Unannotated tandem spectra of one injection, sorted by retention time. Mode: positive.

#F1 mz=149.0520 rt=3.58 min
strong (>30%): 105.029 143.996

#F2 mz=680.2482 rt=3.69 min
strong (>30%): 337.105 365.137
medium (5-30%): 338.105 366.137 367.139
weak (<5%): 220.143 277.072 295.076 325.193 337.040 353.211 365.290 365.742 446.937 505.524 521.570 536.045 550.288 586.921

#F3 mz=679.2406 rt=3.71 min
strong (>30%): 337.102 365.134
medium (5-30%): 338.110 366.136
weak (<5%): 240.940 337.037 339.296 353.997 355.207 386.109 439.395 440.983 528.972 551.159 614.666 618.614 645.010

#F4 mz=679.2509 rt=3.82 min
strong (>30%): 337.103 365.138 366.140
medium (5-30%): 338.107
weak (<5%): 191.021 233.079 356.913 365.182 367.145 405.026 420.153 433.047 445.399 450.297 461.114 477.896 491.239 515.952 521.542 534.008 539.537 545.004 588.497 592.563 595.015 602.299 618.165 676.076

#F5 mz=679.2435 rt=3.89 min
strong (>30%): 337.107 365.136
medium (5-30%): 334.155 338.100 366.139
weak (<5%): 169.096 172.950 285.084 335.192 338.946 365.088 367.137 385.180 401.223 405.025 420.047 420.119 448.200 474.005 515.447 535.166 537.999 605.132 618.502 618.998 632.653 637.030 675.689

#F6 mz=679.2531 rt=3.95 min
strong (>30%): 337.104 365.135
medium (5-30%): 338.112 366.138 367.142
weak (<5%): 125.059 134.925 135.002 141.011 205.040 223.065 281.009 337.036 339.101 349.063 367.174 383.064 453.037 472.564 499.512 606.160 639.051

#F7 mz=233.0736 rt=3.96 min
strong (>30%): 233.075
medium (5-30%): 99.983 171.857 179.015 191.937 197.014 198.971 215.020
weak (<5%): 105.029 178.995 185.065 192.958 202.997

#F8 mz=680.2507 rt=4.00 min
strong (>30%): 337.105 365.136
medium (5-30%): 338.101 366.140
weak (<5%): 243.095 258.958 322.069 334.885 337.045 355.938 360.921 365.233 367.147 379.130 404.979 407.049 466.998 479.963 493.560 532.100 542.995 588.020 596.966 608.581 616.165 643.031 647.258

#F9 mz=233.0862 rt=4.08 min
strong (>30%): 84.954 105.030 146.017 178.991 197.016 202.007 209.065 216.029 228.960

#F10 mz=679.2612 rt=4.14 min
strong (>30%): 337.105 365.137 366.141
medium (5-30%): 338.107
weak (<5%): 150.057 165.984 267.056 298.025 338.080 347.192 355.052 361.751 363.802 367.123 367.179 370.934 390.987 405.025 441.183 464.930 481.047 513.133 550.323 557.015 596.960 633.014 634.894 645.147

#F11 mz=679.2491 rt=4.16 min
strong (>30%): 337.105 365.136
medium (5-30%): 338.110 366.144
weak (<5%): 125.103 302.098 311.055 337.037 341.129 367.142 369.192 397.857 401.102 407.054 439.714 457.856 474.020 479.923 485.509 522.062 549.005 567.008 568.152 611.028 617.038 655.002 669.932 676.083

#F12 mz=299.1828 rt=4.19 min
strong (>30%): 299.182
medium (5-30%): 253.022 271.906 280.994
weak (<5%): 105.027 239.953 253.171 257.999 259.063 263.232

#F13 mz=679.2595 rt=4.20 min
strong (>30%): 337.107 365.137
medium (5-30%): 338.095 366.143 367.144
weak (<5%): 123.039 288.966 339.092 340.110 358.956 370.272 379.076 383.838 384.741 407.175 423.971 435.044 468.211 470.505 537.010 571.541 594.044 614.095 617.132 630.444 634.153 635.979 638.969

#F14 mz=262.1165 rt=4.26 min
strong (>30%): 87.041 169.014 199.227

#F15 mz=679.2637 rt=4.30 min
strong (>30%): 337.108 365.136
medium (5-30%): 338.104 366.135
weak (<5%): 222.115 249.010 280.258 326.869 335.927 352.961 360.873 367.153 376.016 391.078 406.016 411.376 424.460 444.909 502.113 541.066 619.444 629.426 631.632 633.428 641.006 649.862 662.018 672.099

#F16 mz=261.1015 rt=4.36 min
strong (>30%): 166.977 177.098 197.005 213.968

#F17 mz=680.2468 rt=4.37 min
strong (>30%): 337.105 365.136
medium (5-30%): 338.109 366.135 367.151
weak (<5%): 125.093 303.045 336.129 337.855 338.065 338.795 339.105 353.294 365.186 365.995 366.182 383.958 384.160 405.217 504.008 531.047 559.354 590.801 634.800 637.096 640.049

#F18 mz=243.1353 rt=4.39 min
strong (>30%): 243.136
medium (5-30%): 155.970 184.102 231.061
weak (<5%): 186.993 225.139 239.127

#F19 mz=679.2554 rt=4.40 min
strong (>30%): 337.104 365.136
medium (5-30%): 338.107 366.145
weak (<5%): 95.012 177.109 243.094 255.051 300.002 337.151 367.146 368.150 429.328 433.921 435.087 492.961 579.966 598.026 601.089 621.126 644.165

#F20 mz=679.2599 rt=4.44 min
strong (>30%): 337.105 365.138
medium (5-30%): 338.103 366.138
weak (<5%): 125.053 339.119 365.039 386.921 425.100 450.889 462.029 541.093 563.161 569.625 619.976

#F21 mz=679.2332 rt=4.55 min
strong (>30%): 337.105 365.136 366.142
medium (5-30%): 338.107 367.133
weak (<5%): 271.034 281.078 300.087 310.929 339.143 367.183 368.092 384.919 398.340 407.010 419.140 496.418 506.997 536.936 587.723 593.232 595.798 598.989 599.948 608.130 631.850 632.104 658.656

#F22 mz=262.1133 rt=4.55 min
strong (>30%): 137.132 181.042 196.954 202.955 212.983 222.160 239.037

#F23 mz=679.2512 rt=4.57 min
strong (>30%): 337.104 365.137
medium (5-30%): 338.107 366.135
weak (<5%): 167.018 257.034 311.978 365.048 367.158 381.179 493.131 511.895 566.855 615.032 632.221 645.663

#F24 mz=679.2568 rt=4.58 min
strong (>30%): 337.107 365.137 366.142
medium (5-30%): 337.044 338.111
weak (<5%): 138.948 283.094 338.954 340.112 340.404 365.005 367.190 371.151 399.260 413.004 439.017 446.988 466.083 469.126 477.220 504.739 511.750 526.185 597.941 609.023 614.421 623.510 630.516

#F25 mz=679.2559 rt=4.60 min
strong (>30%): 337.106 365.135
medium (5-30%): 366.142 367.149
weak (<5%): 267.118 271.020 292.967 303.935 322.866 338.110 360.915 363.216 367.186 398.978 432.861 440.210 593.870 619.125 630.963 637.194 656.789

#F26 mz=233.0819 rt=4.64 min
strong (>30%): 233.079
medium (5-30%): 105.033 131.933 155.006 185.024 188.092 190.028 193.924 201.124 209.059

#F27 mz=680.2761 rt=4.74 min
strong (>30%): 337.104 365.135
medium (5-30%): 338.112 366.140 367.144
weak (<5%): 194.088 197.061 283.109 343.821 365.060 365.187 366.179 367.205 393.883 525.292 557.214 599.972 613.797 623.587 680.282

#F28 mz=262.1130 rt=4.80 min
strong (>30%): 191.035 193.022 211.974 231.104 238.113 259.129

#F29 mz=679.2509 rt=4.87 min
strong (>30%): 337.103 365.137
medium (5-30%): 338.112 366.144
weak (<5%): 184.070 220.875 241.919 312.126 323.195 337.175 339.123 353.290 363.128 367.128 368.153 462.984 573.008 584.763 599.441 640.985 676.487 677.453

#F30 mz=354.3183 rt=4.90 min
strong (>30%): 313.290 331.304 354.322
medium (5-30%): 76.998 96.020 116.048 127.083 135.081 161.023 179.990 184.972 210.047 271.247 283.182 295.189 301.258 305.039 309.154 324.072 331.345 345.223 347.173 350.318

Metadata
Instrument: maXis
Study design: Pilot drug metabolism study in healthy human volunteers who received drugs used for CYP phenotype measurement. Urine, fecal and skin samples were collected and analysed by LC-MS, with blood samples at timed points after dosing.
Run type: blank
Study: DrugMetabolism
Keywords: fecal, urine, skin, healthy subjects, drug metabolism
